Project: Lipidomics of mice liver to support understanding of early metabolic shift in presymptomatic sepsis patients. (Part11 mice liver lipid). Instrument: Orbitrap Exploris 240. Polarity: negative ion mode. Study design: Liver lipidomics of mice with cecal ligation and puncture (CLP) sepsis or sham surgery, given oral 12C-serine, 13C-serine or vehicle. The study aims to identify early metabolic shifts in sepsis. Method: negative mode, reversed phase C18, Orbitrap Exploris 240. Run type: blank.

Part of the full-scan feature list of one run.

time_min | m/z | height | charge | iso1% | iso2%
0.52 | 390.871 | 9.0e4 | 1 | 26 | -
0.52 | 229.874 | 6.1e4 | - | - | -
0.54 | 219.845 | 5.5e5 | - | - | -
0.54 | 221.842 | 3.9e5 | - | - | -
0.54 | 228.846 | 3.3e5 | - | - | -
0.54 | 205.840 | 2.5e5 | - | - | -
0.54 | 255.822 | 2.4e5 | - | - | -
0.54 | 257.819 | 2.2e5 | - | - | -
0.54 | 242.898 | 2.1e5 | - | - | -
0.54 | 230.843 | 1.8e5 | - | - | -
0.54 | 269.933 | 1.5e5 | - | - | -
0.54 | 219.950 | 1.3e5 | - | - | -
0.54 | 252.927 | 1.1e5 | - | - | -
0.54 | 244.849 | 1.0e5 | - | - | -
0.54 | 223.927 | 9.4e4 | - | - | -
0.54 | 259.816 | 9.3e4 | - | - | -
0.54 | 362.874 | 9.2e4 | - | - | -
0.54 | 261.892 | 7.8e4 | - | - | -
0.54 | 223.839 | 7.6e4 | - | - | -
0.54 | 201.802 | 7.1e4 | - | - | -
0.55 | 216.846 | 6.1e5 | - | - | -
0.55 | 214.849 | 5.8e5 | - | - | -
0.55 | 222.856 | 8.5e4 | - | - | -
0.55 | 224.856 | 6.3e4 | - | - | -
0.56 | 436.877 | 8.6e4 | - | - | -
0.56 | 300.902 | 8.1e4 | - | - | -
0.56 | 566.835 | 6.1e4 | - | - | -
0.57 | 248.960 | 1.1e6 | - | - | -
0.57 | 298.943 | 1.0e6 | - | - | -
0.57 | 316.948 | 8.7e5 | - | - | -
0.57 | 378.918 | 8.6e5 | 1 | 7 | -
0.57 | 514.893 | 6.3e5 | 1 | 11 | -
0.57 | 582.880 | 6.2e5 | 1 | 10 | -
0.57 | 452.922 | 5.8e5 | - | - | -
0.57 | 520.910 | 5.6e5 | - | - | -
0.57 | 384.935 | 5.3e5 | - | - | -
0.57 | 310.931 | 5.2e5 | 1 | 6 | -
0.57 | 446.906 | 5.2e5 | 1 | 9 | -
0.57 | 588.897 | 4.8e5 | - | - | -
0.57 | 650.868 | 4.7e5 | - | - | -
0.57 | 644.851 | 2.6e5 | - | - | -
0.57 | 712.838 | 2.1e5 | 1 | 17 | 33
0.57 | 724.871 | 1.8e5 | - | - | -
0.57 | 306.919 | 1.6e5 | - | - | -
0.57 | 780.826 | 1.6e5 | - | - | -
0.57 | 572.851 | 1.5e5 | - | - | -
0.57 | 640.839 | 1.4e5 | - | - | -
0.57 | 362.941 | 1.4e5 | 1 | 20 | -
0.57 | 238.932 | 1.4e5 | - | - | -
0.57 | 226.966 | 1.3e5 | - | - | -
0.57 | 854.830 | 1.1e5 | - | - | -
0.57 | 368.889 | 1.1e5 | - | - | -
0.57 | 504.864 | 1.1e5 | - | - | -
0.57 | 510.882 | 1.0e5 | - | - | -
0.57 | 374.906 | 1.0e5 | - | - | -
0.57 | 402.885 | 9.4e4 | - | - | -
0.57 | 604.871 | 9.0e4 | - | - | -
0.57 | 442.894 | 9.0e4 | - | - | -
0.57 | 724.810 | 8.2e4 | - | - | -
0.57 | 333.938 | 7.6e4 | - | - | -
0.57 | 367.906 | 7.5e4 | - | - | -
0.57 | 776.815 | 7.5e4 | - | - | -
0.57 | 598.854 | 7.1e4 | - | - | -
0.57 | 536.884 | 7.1e4 | - | - | -
0.57 | 394.891 | 6.8e4 | - | - | -
0.57 | 396.891 | 6.5e4 | - | - | -
0.57 | 666.841 | 6.5e4 | - | - | -
0.57 | 628.874 | 6.3e4 | - | - | -
0.57 | 702.809 | 6.1e4 | - | - | -
0.58 | 576.864 | 2.8e5 | 1 | 12 | 50
0.58 | 294.954 | 1.2e5 | 1 | 16 | -
0.58 | 279.011 | 1.0e5 | - | - | -
0.58 | 254.917 | 9.6e4 | - | - | -
0.58 | 284.968 | 7.1e4 | - | - | -
0.59 | 508.876 | 2.9e5 | 1 | 8 | -
0.59 | 774.809 | 8.3e4 | - | - | -
0.59 | 220.986 | 8.1e4 | - | - | -
0.59 | 424.911 | 6.4e4 | - | - | -
0.61 | 706.821 | 1.1e5 | - | - | -
0.61 | 514.834 | 6.4e4 | - | - | -
0.64 | 311.002 | 8.2e4 | - | - | -
0.65 | 281.010 | 2.8e5 | - | - | -
0.65 | 357.008 | 1.7e5 | - | - | -
0.65 | 223.028 | 1.2e5 | - | - | -
0.70 | 385.021 | 1.8e5 | 1 | 27 | -
0.70 | 297.047 | 6.5e4 | - | - | -
0.71 | 308.907 | 8.2e4 | - | - | -
0.71 | 446.846 | 7.7e4 | - | - | -
0.71 | 431.026 | 6.5e4 | - | - | -
0.71 | 225.897 | 6.0e4 | - | - | -
0.73 | 232.764 | 1.1e5 | - | - | -
0.75 | 355.028 | 1.5e6 | 1 | 18 | 10
0.75 | 373.953 | 2.0e5 | - | - | -
0.75 | 363.924 | 9.1e4 | - | - | -
0.75 | 230.766 | 6.4e4 | - | - | -
0.77 | 265.148 | 6.1e4 | - | - | -
0.78 | 293.176 | 1.6e6 | 1 | 19 | -
0.78 | 236.105 | 4.1e5 | 1 | 12 | -
0.78 | 221.155 | 2.1e5 | - | - | -
0.78 | 409.145 | 1.9e5 | - | - | -
